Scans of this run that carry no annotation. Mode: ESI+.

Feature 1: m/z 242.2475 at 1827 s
n	MZ	height
1	70.0277	354
2	122.0862	676
3	128.0706	1230
4	130.1328	1208
5	168.0035	494
6	169.0361	599
7	183.1522	1323
8	184.0407	1592
9	188.0181	676
10	196.2221	1019
11	197.1407	1398
12	198.2440	1422
13	200.2151	2607
14	207.1125	1162
15	212.0164	709
16	224.2478	5400
17	225.1832	9999
18	228.2078	881

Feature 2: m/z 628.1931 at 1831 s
n	MZ	height
1	191.0746	759
2	223.0482	3115
3	286.3418	893
4	355.2398	4233
5	371.1501	9999
6	438.2944	1531
7	445.2531	3881
8	540.5460	1231
9	543.4501	2610
10	568.5953	1775
11	569.4676	1643
12	570.5706	1484
13	583.5462	795
14	593.2107	2368
15	594.2659	1946
16	609.5549	1662
17	610.6144	5488
18	611.5950	3437

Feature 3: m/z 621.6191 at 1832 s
n	MZ	height
1	293.3475	220
2	310.2714	4804
3	311.2582	9999
4	312.2757	4829
5	561.1552	213
6	603.5242	605
7	604.5757	335

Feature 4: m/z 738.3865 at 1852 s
n	MZ	height
1	183.9561	563
2	439.6588	480
3	548.3581	3398
4	564.6052	515
5	597.6183	587
6	605.6351	679
7	618.7179	701
8	632.8302	1578
9	653.4049	1710
10	656.6659	497
11	676.7959	478
12	678.5123	1380
13	679.7046	1233
14	694.4695	1080
15	695.4973	9999
16	703.6021	965
17	720.5916	2959
18	721.8713	515

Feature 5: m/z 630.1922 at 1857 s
n	MZ	height
1	223.0624	2614
2	225.0341	1466
3	274.9359	1478
4	371.1497	2541
5	372.1263	1648
6	373.1785	6611
7	432.2995	2489
8	481.3784	2424
9	517.3679	3403
10	518.5375	2286
11	545.2953	4296
12	570.4336	1860
13	571.6089	1525
14	572.4747	1567
15	573.6349	1965
16	611.6458	4477
17	612.5316	9999
18	613.5144	3408

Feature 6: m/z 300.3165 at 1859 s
n	MZ	height
1	113.0237	477
2	115.0640	812
3	128.9868	1348
4	158.1092	270
5	185.1106	355
6	188.0851	1005
7	194.1215	691
8	199.1568	1387
9	223.1024	1667
10	226.9954	582
11	228.9339	1023
12	240.2307	978
13	254.2669	1193
14	257.0853	430
15	258.1787	366
16	265.1685	3669
17	282.2971	9477
18	283.2698	9999

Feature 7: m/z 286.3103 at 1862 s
n	MZ	height
1	98.0826	269
2	101.0055	296
3	118.1411	435
4	122.9915	251
5	128.9099	445
6	149.0168	666
7	155.1645	339
8	161.1319	539
9	172.8396	293
10	176.0556	430
11	177.1867	574
12	212.1618	474
13	225.1590	360
14	226.1634	1162
15	240.1430	854
16	245.1070	594
17	268.3302	9999
18	269.2882	4055

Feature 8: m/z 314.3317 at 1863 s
n	MZ	height
1	86.0683	611
2	102.0277	728
3	109.1086	629
4	112.0848	613
5	116.9603	1468
6	130.0693	604
7	140.0575	1222
8	171.0813	720
9	181.0933	845
10	187.2020	961
11	229.0018	994
12	240.1063	1671
13	277.2918	1066
14	279.2434	1187
15	296.2368	9999
16	297.3153	4477
17	298.7772	1069
18	314.3318	9462

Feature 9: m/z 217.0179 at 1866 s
n	MZ	height
1	107.0327	536
2	115.0021	904
3	133.0308	1210
4	147.0343	598
5	155.2046	4907
6	157.1423	8363
7	159.1282	1402
8	161.1464	269
9	173.0461	9999
10	199.2027	4111

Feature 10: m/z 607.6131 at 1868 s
n	MZ	height
1	217.0447	1239
2	296.3488	1615
3	298.3622	9999
4	312.3545	4807
5	355.9444	1210
6	522.4102	2140
7	523.3379	1180
8	531.6140	1095
9	546.1573	1352
10	547.5214	2353
11	549.6193	4519
12	551.4926	4751
13	563.5161	1575
14	588.7076	1209
15	589.6274	8193
16	590.6680	6733
17	591.5354	6816
18	598.9059	1133

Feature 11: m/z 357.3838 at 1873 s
n	MZ	height
1	128.9534	4906
2	173.8649	2618
3	204.0504	2508
4	231.1739	9999
5	294.8272	2746
6	339.3463	3457

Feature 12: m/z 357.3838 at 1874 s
n	MZ	height
1	102.9585	490
2	189.0702	713
3	209.2660	994
4	215.2263	547
5	231.0837	5185
6	245.1601	1891
7	255.2552	895
8	273.1750	1218
9	283.2816	2058
10	291.2510	502
11	295.3540	792
12	297.2505	578
13	298.1649	634
14	300.2217	616
15	311.3264	1284
16	329.3399	1286
17	339.3803	9999
18	340.3405	1150

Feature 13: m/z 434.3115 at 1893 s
n	MZ	height
1	210.8813	903
2	212.0064	1053
3	277.0066	613
4	282.2957	732
5	320.9664	1593
6	322.9759	1900
7	348.9610	858
8	350.2292	744
9	360.8892	934
10	373.9829	1095
11	375.2393	810
12	376.2522	2181
13	377.3085	3154
14	378.1621	9999
15	379.1338	735
16	392.3318	973
17	416.2484	6616
18	417.3381	5976

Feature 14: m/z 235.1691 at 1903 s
n	MZ	height
1	72.9939	1152
2	109.0658	2209
3	110.8932	1395
4	123.1419	3838
5	125.1022	1903
6	127.0120	2325
7	149.1032	1016
8	151.0166	1766
9	157.0941	3867
10	159.1445	1229
11	161.1066	1084
12	164.1915	1027
13	167.1864	1744
14	176.0904	2722
15	193.0838	9999
16	194.9343	1192
17	199.0883	1087
18	218.1818	4235

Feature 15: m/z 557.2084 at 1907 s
n	MZ	height
1	183.0959	1187
2	339.9708	1093
3	472.2159	1180
4	521.5128	247
5	522.5362	236
6	538.6746	877
7	540.0602	9999

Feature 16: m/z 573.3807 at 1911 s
n	MZ	height
1	179.1018	1290
2	255.1533	1034
3	267.0098	1395
4	289.2133	889
5	311.1929	973
6	453.3098	1087
7	479.4416	1065
8	485.6906	1459
9	491.4528	918
10	497.6883	1346
11	513.3690	3164
12	514.5281	1246
13	515.3740	3725
14	529.4736	2286
15	537.7783	2003
16	554.7813	904
17	555.4257	9999
18	556.5225	5141

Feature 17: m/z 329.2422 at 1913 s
n	MZ	height
1	80.0449	704
2	128.9938	1086
3	174.9916	1209
4	176.9858	1633
5	183.0233	999
6	185.1378	668
7	203.1727	753
8	207.0539	710
9	209.2256	2226
10	215.1356	684
11	251.0443	2612
12	252.9763	9999
13	255.1533	1948
14	269.2396	2651
15	273.3219	1856
16	281.2368	1010
17	287.2590	1335
18	312.2595	2154

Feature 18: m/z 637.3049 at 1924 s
n	MZ	height
1	329.2423	5737
2	330.2458	6757
3	331.2486	1389
4	337.0233	691
5	393.0862	1621
6	469.1173	438
7	525.1794	3774
8	581.2422	9999
9	637.3043	1302

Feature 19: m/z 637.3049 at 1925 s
n	MZ	height
1	329.2393	1472
2	330.2457	1833
3	331.2644	512
4	525.1940	508
5	581.2963	9999
6	619.5312	229

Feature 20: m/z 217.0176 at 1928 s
n	MZ	height
1	94.9461	392
2	105.0955	1005
3	110.9786	730
4	114.0537	685
5	114.9733	4013
6	122.9495	329
7	128.9699	699
8	129.9215	520
9	134.9657	264
10	141.1826	315
11	155.0311	3061
12	157.1009	9999
13	159.1465	1348
14	163.0313	469
15	172.9860	3235
16	175.8705	869
17	199.0459	7826

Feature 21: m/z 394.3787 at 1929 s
n	MZ	height
1	109.1276	754
2	138.0696	315
3	156.0751	558
4	172.1904	427
5	244.2834	300
6	282.3517	899
7	295.2048	407
8	296.3701	962
9	307.3438	311
10	335.3311	1097
11	337.8616	512
12	351.3957	349
13	353.3859	825
14	359.4269	980
15	376.3529	9999
16	377.3251	7319
17	378.3885	355
18	385.9754	605

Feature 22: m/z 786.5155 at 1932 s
n	MZ	height
1	183.9634	6376
2	423.3267	461
3	431.5107	1488
4	433.3735	9999
5	456.7061	569
6	473.5217	516
7	601.6760	2981
8	615.7155	578
9	642.4812	665
10	643.7675	686
11	699.5096	588
12	710.4893	723
13	727.7159	1717
14	729.9642	673
15	730.5864	807
16	740.5223	847
17	768.5823	4472
18	778.0171	1095

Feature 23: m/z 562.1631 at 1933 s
n	MZ	height
1	305.2467	1017
2	334.3753	1499
3	361.3590	1300
4	421.4682	1022
5	499.4276	1534
6	501.5305	3479
7	502.4940	2702
8	503.5948	1587
9	504.5493	1102
10	516.3043	1448
11	517.4467	1986
12	526.3758	1119
13	531.7684	1240
14	535.2026	1206
15	543.7239	5678
16	544.4717	9999
17	545.5094	2939
18	553.9899	1294

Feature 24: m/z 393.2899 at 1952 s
n	MZ	height
1	71.0766	1660
2	113.0441	3520
3	114.0187	1979
4	148.9174	8232
5	149.9289	7782
6	150.9549	4560
7	167.0553	1515
8	167.9297	1909
9	168.9194	1269
10	262.0879	1267
11	263.1245	2250
12	279.0755	1975
13	280.1372	6918
14	281.0769	8886
15	335.3325	2041
16	357.3212	1348
17	375.3635	9999
18	376.2869	5082

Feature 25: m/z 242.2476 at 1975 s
n	MZ	height
1	108.9626	642
2	128.0992	739
3	142.0053	878
4	156.0426	1592
5	158.1014	818
6	161.1755	1682
7	172.0179	1699
8	182.0582	1664
9	185.2319	934
10	192.1169	771
11	195.1014	674
12	195.8810	1658
13	200.0793	1196
14	206.2098	3828
15	210.0903	1332
16	212.9512	1066
17	224.0408	9999
18	225.1587	6288

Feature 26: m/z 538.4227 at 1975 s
n	MZ	height
1	104.1068	9999
2	124.9375	234
3	124.9996	555
4	167.9797	4790
5	184.0733	2590
6	477.2717	4425
7	495.2813	1527
8	538.4220	3233

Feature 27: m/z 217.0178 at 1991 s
n	MZ	height
1	62.9355	626
2	110.9796	777
3	115.1481	1544
4	121.1169	415
5	129.0109	715
6	129.9738	338
7	143.0185	504
8	147.1120	1213
9	155.0429	1545
10	157.0819	3525
11	158.0137	2802
12	172.9497	7944
13	175.2014	902
14	176.0506	914
15	182.9802	658
16	199.0672	9999

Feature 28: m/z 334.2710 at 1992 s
n	MZ	height
1	99.0279	3921
2	128.9535	9999
3	146.8299	4657
4	164.9198	6545
5	273.8587	4132
6	316.3011	9078

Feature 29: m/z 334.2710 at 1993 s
n	MZ	height
1	80.9612	1244
2	99.0446	1885
3	110.0846	866
4	152.1121	1093
5	178.1789	801
6	193.0839	2047
7	210.1937	1618
8	222.2416	3457
9	245.1406	2394
10	249.9684	1936
11	263.2206	2925
12	274.0357	1049
13	278.1931	2130
14	302.7524	3286
15	316.2751	9179
16	317.3712	9999
17	318.3159	834
18	325.8780	4257

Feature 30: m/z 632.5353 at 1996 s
n	MZ	height
1	363.3280	283
2	364.3149	294
3	475.5344	388
4	476.5132	1367
5	477.4736	2477
6	478.4954	645
7	502.4557	300
8	518.4672	2180
9	519.4666	9999
10	520.4689	6113
11	521.4604	282
12	614.6576	238
13	616.6652	205

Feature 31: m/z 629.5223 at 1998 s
n	MZ	height
1	363.3317	424
2	364.3332	232
3	431.3991	355
4	475.4650	1337
5	476.4650	1810
6	501.4988	240
7	517.5634	1704
8	518.4640	9999
9	519.0898	401
10	543.5550	435
11	558.6793	280
12	615.6090	275

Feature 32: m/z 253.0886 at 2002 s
n	MZ	height
1	97.0829	1653
2	109.0766	377
3	125.1017	609
4	132.9398	1155
5	151.0112	1720
6	177.0293	1597
7	178.1466	675
8	183.0049	485
9	193.0953	4931
10	194.1647	668
11	195.0294	6967
12	197.1251	462
13	207.1843	514
14	211.0339	7055
15	217.2581	2264
16	225.1385	989
17	235.2025	9999
18	244.1960	1617

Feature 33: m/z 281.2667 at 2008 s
n	MZ	height
1	97.0845	263
2	111.0445	248
3	128.0355	291
4	135.0347	239
5	137.0702	310
6	149.1122	427
7	156.0532	285
8	163.1109	381
9	165.1235	236
10	170.1183	262
11	177.1537	313
12	184.1776	476
13	191.1338	319
14	212.2090	369
15	226.2479	363
16	247.2468	6186
17	264.2827	1011
18	265.2427	9999

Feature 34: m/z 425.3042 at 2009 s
n	MZ	height
1	142.1073	701
2	160.0415	598
3	211.1583	582
4	285.2680	585
5	295.2965	754
6	299.1757	574
7	313.3538	754
8	323.2877	807
9	325.3683	518
10	335.3757	2119
11	341.2002	2029
12	351.3208	515
13	353.4073	3388
14	365.3640	676
15	369.2755	7265
16	397.4034	744
17	407.3773	9999
18	408.4075	2046

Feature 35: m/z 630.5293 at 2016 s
n	MZ	height
1	363.2736	91
2	364.2807	63
3	432.3395	72
4	475.3990	246
5	476.4061	448
6	477.4093	171
7	501.4143	59
8	518.4042	1106
9	519.4077	797
10	558.4844	54
11	615.5063	76
12	616.5132	52
13	630.5296	9999

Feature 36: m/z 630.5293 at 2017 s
n	MZ	height
1	363.3612	450
2	364.3329	324
3	389.3543	221
4	475.4589	1081
5	476.4545	2352
6	477.4591	985
7	502.5409	247
8	517.5875	294
9	518.4846	9999
10	519.4684	8349
11	520.4359	696
12	558.5987	296
13	613.7502	207
14	615.6606	262
15	616.6321	272

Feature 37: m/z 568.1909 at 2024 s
n	MZ	height
1	355.0666	309
2	371.0730	5053
3	445.1677	239
4	483.2590	611
5	493.4653	445
6	505.4167	321
7	507.4989	1231
8	508.5516	411
9	510.4796	291
10	517.5072	258
11	519.1234	9999
12	523.3607	253
13	532.3802	630
14	533.4485	492
15	535.4940	282
16	549.5485	459
17	550.4755	1130
18	551.4343	700

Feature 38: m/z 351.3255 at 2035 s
n	MZ	height
1	95.0852	6865
2	97.1009	4087
3	109.1009	7807
4	111.1166	3208
5	113.0594	4030
6	123.1168	8022
7	137.1324	9999
8	141.0910	3286
9	151.1481	3720
10	165.1274	2292
11	165.1637	2990
12	179.1795	3484
13	183.1379	9672
14	207.1744	2219
15	221.1898	2361
16	249.2202	2309
17	333.3150	5800
18	351.3228	9047

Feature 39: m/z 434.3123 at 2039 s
n	MZ	height
1	151.0659	710
2	179.1990	991
3	210.9454	689
4	219.0891	689
5	295.2889	718
6	320.9765	989
7	321.9838	1783
8	322.9776	1546
9	323.9148	976
10	349.0290	693
11	374.4247	1043
12	376.3256	2308
13	377.3217	1632
14	389.4511	1393
15	391.2456	1052
16	407.1726	918
17	416.3788	9999
18	417.3659	8183

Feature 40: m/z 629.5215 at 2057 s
n	MZ	height
1	363.2739	170
2	364.2815	84
3	431.3365	1875
4	461.3341	264
5	475.3989	743
6	487.3984	282
7	500.4062	93
8	517.3972	3449
9	543.4614	742
10	557.4766	116
11	614.4988	141
12	629.5221	9999

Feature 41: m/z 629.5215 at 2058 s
n	MZ	height
1	364.3014	375
2	431.3848	2374
3	461.3891	518
4	475.4353	684
5	487.4542	900
6	517.4216	9999
7	518.3568	392
8	543.5386	1539
9	599.5543	202

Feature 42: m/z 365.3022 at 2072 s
n	MZ	height
1	109.1428	953
2	137.0330	721
3	151.0689	754
4	153.0881	644
5	179.1849	793
6	191.1467	845
7	197.1509	857
8	279.1356	722
9	291.2775	843
10	305.1938	1465
11	306.2931	892
12	307.3034	1142
13	309.2426	655
14	323.2373	574
15	329.3046	2910
16	333.3170	697
17	347.4133	9999
18	348.2667	1551

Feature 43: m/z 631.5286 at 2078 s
n	MZ	height
1	364.2779	145
2	431.3359	376
3	432.3390	902
4	433.3424	458
5	462.3372	93
6	463.3452	91
7	475.3973	324
8	476.4024	872
9	477.4049	373
10	488.4008	97
11	517.3974	308
12	518.4001	2069
13	519.4024	1596
14	544.4636	402
15	545.4670	381
16	558.4810	130
17	616.5039	100
18	631.5291	9999

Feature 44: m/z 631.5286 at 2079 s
n	MZ	height
1	364.3338	343
2	365.3146	311
3	431.3092	1069
4	432.3817	2203
5	433.4361	1335
6	462.4636	488
7	475.5276	597
8	476.4930	1301
9	477.4802	559
10	488.4245	701
11	489.5398	605
12	501.4191	300
13	517.4228	1946
14	518.4597	9999
15	519.4440	8798
16	544.5234	1456
17	545.5173	1119
18	615.5745	275

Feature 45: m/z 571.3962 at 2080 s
n	MZ	height
1	196.1986	1511
2	217.0703	1882
3	259.0026	1339
4	313.2750	1582
5	382.0906	1415
6	383.2449	1404
7	439.3433	1307
8	448.3884	1181
9	486.0696	3361
10	508.4142	1203
11	513.4171	1950
12	515.4048	1888
13	527.3754	2146
14	535.6318	2316
15	553.3856	9999
16	554.5839	6475
17	562.3467	1970
18	563.0186	7307

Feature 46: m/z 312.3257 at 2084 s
n	MZ	height
1	85.0479	534
2	128.8525	679
3	131.0755	431
4	143.0686	489
5	150.9975	470
6	185.0031	413
7	209.0708	1215
8	212.2477	767
9	214.0818	1001
10	227.0130	1617
11	249.2493	418
12	250.1982	652
13	252.0436	712
14	269.2358	666
15	276.3467	2939
16	279.1355	421
17	294.2276	9999
18	295.2371	6376

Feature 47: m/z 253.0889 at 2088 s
n	MZ	height
1	59.0749	710
2	97.0319	708
3	99.0977	663
4	150.9938	1243
5	152.1300	407
6	153.0802	746
7	175.0490	427
8	177.1195	466
9	193.0167	5112
10	195.0582	3791
11	197.1224	729
12	207.2191	871
13	211.0321	8402
14	217.2332	1926
15	218.2387	594
16	226.0246	417
17	235.2392	9999
18	236.2002	1139

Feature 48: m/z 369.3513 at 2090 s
n	MZ	height
1	95.0854	531
2	109.1010	688
3	128.9532	462
4	135.1170	1053
5	147.1169	1374
6	149.1324	495
7	161.1323	1415
8	175.1484	612
9	189.1642	517
10	206.9781	568
11	233.2259	467
12	243.2108	508
13	257.2268	551
14	259.2415	746
15	287.2738	417
16	327.0773	560
17	327.3450	696
18	369.3538	9999

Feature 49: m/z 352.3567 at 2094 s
n	MZ	height
1	88.0264	6489
2	149.1420	557
3	163.2022	543
4	170.0335	1130
5	184.0893	2016
6	198.2008	2481
7	212.1811	1761
8	226.2118	1964
9	240.1263	1822
10	247.1875	2363
11	254.2722	1944
12	265.2640	1543
13	282.3408	2754
14	296.3030	1761
15	310.3483	1168
16	334.2612	3405
17	335.2928	494
18	352.3616	9999

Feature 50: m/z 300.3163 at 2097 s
n	MZ	height
1	84.0487	641
2	121.0269	1053
3	156.1111	977
4	159.0323	1188
5	188.0938	1472
6	193.1130	3418
7	197.1136	1492
8	206.1117	1914
9	214.1819	1202
10	216.1775	3049
11	240.1793	5068
12	244.3042	2025
13	254.2927	8695
14	264.1696	2341
15	272.1954	2234
16	273.1956	1216
17	282.2595	8407
18	283.2871	9999

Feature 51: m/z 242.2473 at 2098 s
n	MZ	height
1	109.0377	337
2	111.0191	314
3	130.0602	1059
4	140.1074	567
5	144.1650	565
6	156.9587	1721
7	158.1155	1196
8	182.1911	3640
9	183.0009	2165
10	184.2000	1605
11	194.1688	509
12	196.1560	1700
13	197.1058	799
14	199.0226	2700
15	207.2628	1824
16	224.1992	9999
17	225.1033	7382
18	226.1109	1140

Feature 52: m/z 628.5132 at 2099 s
n	MZ	height
1	364.3703	401
2	431.4680	2881
3	461.4486	668
4	475.5422	1161
5	487.5355	986
6	500.5390	212
7	517.4952	9999
8	543.5526	1758
9	599.5973	201

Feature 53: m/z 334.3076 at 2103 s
n	MZ	height
1	154.0231	1105
2	194.1157	514
3	222.1723	1703
4	226.9616	265
5	231.2634	498
6	234.1428	1246
7	235.1683	824
8	259.2661	541
9	274.1812	254
10	283.9867	486
11	286.3030	318
12	298.0676	444
13	316.3533	9999

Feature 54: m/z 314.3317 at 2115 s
n	MZ	height
1	128.0086	643
2	153.9790	952
3	182.9993	884
4	232.2577	623
5	240.2663	495
6	248.3055	920
7	254.2552	1973
8	258.1689	664
9	266.7099	876
10	269.2008	854
11	273.2533	935
12	278.1368	517
13	286.1892	2255
14	296.2902	9999
15	297.2104	2316

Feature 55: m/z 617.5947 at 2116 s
n	MZ	height
1	259.2047	220
2	313.2650	222
3	320.3797	9999
4	322.2298	228
5	401.3450	296
6	474.9012	273
7	478.4630	236
8	497.2315	263
9	505.4894	955
10	532.3661	386
11	533.3008	503
12	555.5641	289
13	557.4301	233
14	558.5153	257
15	559.6104	1329
16	599.5706	774
17	600.5576	801
18	617.6008	1810

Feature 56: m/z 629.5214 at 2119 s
n	MZ	height
1	363.2740	215
2	364.2802	114
3	431.3370	1698
4	432.3401	735
5	461.3349	228
6	475.3998	978
7	476.4033	395
8	487.3994	198
9	488.4036	112
10	500.4072	99
11	517.3977	2961
12	518.4001	1765
13	543.4625	592
14	544.4661	382
15	556.4677	101
16	557.4769	150
17	614.4987	146
18	629.5230	9999

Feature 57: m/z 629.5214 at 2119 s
n	MZ	height
1	364.3553	445
2	431.4311	2336
3	432.4203	1059
4	461.4236	603
5	462.4501	229
6	475.5170	669
7	476.5181	316
8	487.5018	713
9	488.4895	396
10	517.5087	9999
11	518.4551	5195
12	543.5383	1523
13	544.5333	871

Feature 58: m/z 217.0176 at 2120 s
n	MZ	height
1	83.0633	1307
2	84.9640	920
3	104.9950	3215
4	114.1508	1271
5	115.0316	877
6	129.0548	2373
7	134.9424	663
8	146.9852	2073
9	151.1585	2362
10	155.1470	1193
11	157.0307	9999
12	157.9631	4650
13	160.9723	520
14	173.0805	5898
15	175.0734	1800
16	175.9431	1278
17	199.1171	8886

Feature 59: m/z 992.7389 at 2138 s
n	MZ	height
1	259.2159	1223
2	277.1243	7924
3	295.1667	7631
4	333.2368	2746
5	351.2508	4140
6	369.3031	2243
7	515.3873	3781
8	517.3714	1966
9	533.4680	2129
10	535.4415	3674
11	553.3822	1795
12	561.4404	2142
13	627.6097	8656
14	645.5270	9999
15	663.6108	2272
16	811.7321	1449
17	921.8788	1361
18	975.6674	2110

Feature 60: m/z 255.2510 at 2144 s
n	MZ	height
1	97.1093	206
2	109.1166	265
3	114.0952	388
4	123.1316	330
5	128.1627	249
6	150.1084	242
7	157.1394	473
8	163.1880	533
9	177.1086	252
10	185.1072	261
11	195.1116	1327
12	198.1346	240
13	199.2048	522
14	209.1767	421
15	220.1861	3562
16	237.1991	3908
17	238.2189	9999
18	239.0531	442

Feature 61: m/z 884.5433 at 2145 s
n	MZ	height
1	433.4273	1367
2	463.9924	1403
3	504.3132	1323
4	573.8956	1585
5	695.4494	1201
6	741.5161	1377
7	742.5851	1195
8	764.4796	1694
9	771.7568	1770
10	786.9003	1676
11	797.6292	9999
12	799.0217	3309
13	799.7684	4803
14	824.7881	1395
15	840.3622	1497
16	841.1298	1474
17	854.1028	1236
18	866.4675	5768

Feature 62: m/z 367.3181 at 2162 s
n	MZ	height
1	111.1082	1089
2	127.0907	629
3	137.0916	759
4	149.0861	864
5	163.1500	693
6	165.1702	723
7	167.0942	513
8	191.1959	1133
9	221.2001	682
10	279.2280	620
11	293.1697	601
12	297.3140	914
13	307.2549	1237
14	309.0731	2438
15	331.3862	2790
16	340.0777	578
17	349.3162	9999
18	350.2900	880

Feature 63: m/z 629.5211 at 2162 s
n	MZ	height
1	128.9538	90
2	363.2762	183
3	431.3365	1888
4	452.9738	169
5	461.3350	161
6	475.3999	803
7	487.4024	318
8	517.3971	3481
9	543.4604	712
10	557.4676	93
11	614.4999	141
12	629.5222	9999

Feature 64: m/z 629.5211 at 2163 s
n	MZ	height
1	363.3735	216
2	364.2451	438
3	431.3290	1946
4	432.3742	276
5	461.4129	532
6	475.4413	709
7	476.4635	234
8	487.3995	705
9	517.4138	9999
10	518.5353	1431
11	543.4966	1489
12	544.5220	391
13	599.5963	219
14	611.4811	508
15	612.6074	211

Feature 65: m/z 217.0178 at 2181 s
n	MZ	height
1	85.0010	653
2	113.9492	476
3	115.0726	847
4	117.1537	661
5	121.0280	311
6	129.1214	1716
7	130.0971	263
8	131.0848	836
9	134.9872	912
10	155.0804	1940
11	157.0475	9462
12	173.1236	5419
13	176.0005	1288
14	180.9352	822
15	183.1151	642
16	199.1418	9999

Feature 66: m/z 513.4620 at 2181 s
n	MZ	height
1	128.9530	2781
2	160.0055	1529
3	164.9216	1849
4	223.0990	1242
5	373.9525	1401
6	402.2198	5513
7	454.9754	2253
8	458.2811	9999

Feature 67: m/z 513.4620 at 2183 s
n	MZ	height
1	135.0773	467
2	327.2718	384
3	345.3083	484
4	366.8833	368
5	375.6772	402
6	402.3235	2846
7	414.1276	438
8	423.4166	483
9	429.4178	715
10	436.9611	358
11	441.2773	505
12	453.4774	486
13	455.1974	1669
14	458.3811	9999
15	468.4506	590
16	495.3721	5693
17	496.4612	3730
18	505.0285	1634

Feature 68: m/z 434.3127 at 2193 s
n	MZ	height
1	111.0599	988
2	170.1069	1499
3	235.0703	1216
4	269.2054	1088
5	311.2260	2370
6	320.9489	1869
7	321.8247	1078
8	322.9441	2676
9	328.9086	1671
10	348.9207	2369
11	375.2407	1036
12	376.4083	5659
13	390.4608	1155
14	392.4838	1459
15	406.3119	1535
16	416.3095	9516
17	417.4605	9999
18	423.0477	1276

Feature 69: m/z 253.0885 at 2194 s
n	MZ	height
1	95.0844	1829
2	108.9263	5252
3	110.9808	1272
4	116.9680	5165
5	139.1109	1446
6	168.9837	9999
7	195.0385	1679
8	196.1692	8516
9	210.7926	1066
10	211.0276	1609
11	219.0845	1236
12	235.1298	1519
13	235.1476	1413
14	235.1643	1373
15	236.2001	3217

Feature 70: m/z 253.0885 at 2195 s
n	MZ	height
1	59.0622	1914
2	95.0275	589
3	128.9064	601
4	137.1099	575
5	138.0915	1498
6	151.1301	1481
7	168.9572	608
8	177.0733	1427
9	179.1880	567
10	192.9377	6225
11	194.9458	4331
12	196.1809	594
13	207.0803	1139
14	211.0470	5546
15	217.1662	1424
16	221.0909	1177
17	235.2140	9999
18	236.1542	1258

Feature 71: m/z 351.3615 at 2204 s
n	MZ	height
1	81.0083	1023
2	100.0812	995
3	125.0803	1338
4	151.1057	849
5	198.1523	969
6	205.1939	1232
7	212.2097	1272
8	226.2227	943
9	250.2892	944
10	251.1499	800
11	268.2917	1671
12	292.1505	1395
13	296.3237	857
14	307.2943	1066
15	316.2436	803
16	317.2018	3313
17	334.3388	9999
18	335.3771	8485

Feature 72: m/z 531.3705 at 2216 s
n	MZ	height
1	349.2610	1023
2	371.4160	840
3	392.4839	1048
4	433.7344	821
5	446.1383	1715
6	449.4263	1748
7	467.2452	817
8	471.3818	3510
9	473.4751	6133
10	474.4287	1010
11	487.4215	1024
12	488.4110	6133
13	496.6051	2243
14	499.4967	1066
15	503.2980	1118
16	513.4220	9999
17	514.5407	4523
18	522.9412	947

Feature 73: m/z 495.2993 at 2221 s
n	MZ	height
1	140.1516	522
2	171.1634	506
3	184.0381	545
4	267.1116	494
5	323.3860	520
6	363.2241	448
7	405.4217	1250
8	409.9861	1674
9	423.3936	830
10	435.2978	1120
11	437.3612	1121
12	439.3488	2130
13	448.5433	501
14	449.4276	844
15	450.3365	531
16	474.8879	733
17	477.5074	9999
18	478.4487	1449

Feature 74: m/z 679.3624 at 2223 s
n	MZ	height
1	381.2906	1120
2	449.4442	2251
3	469.3923	895
4	483.4748	1171
5	492.5690	1874
6	509.7660	1172
7	523.4302	1368
8	545.5947	1300
9	550.6185	1031
10	566.5733	814
11	605.7091	1688
12	621.2162	1711
13	623.5567	2042
14	634.0995	1908
15	643.7023	1178
16	661.7172	9999
17	662.6489	4467
18	671.1212	2126

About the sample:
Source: Homo sapiens
Instrument: LTQ Orbitrap Velos
Study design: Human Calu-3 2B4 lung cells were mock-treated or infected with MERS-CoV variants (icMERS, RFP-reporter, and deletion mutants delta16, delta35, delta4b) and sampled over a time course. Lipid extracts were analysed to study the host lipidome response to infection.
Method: lipidomics, positive mode
Treatment: MERS-CoV delta16 mutant infection
Material: Calu-3 2B4 cells
Time: 18 hours
Data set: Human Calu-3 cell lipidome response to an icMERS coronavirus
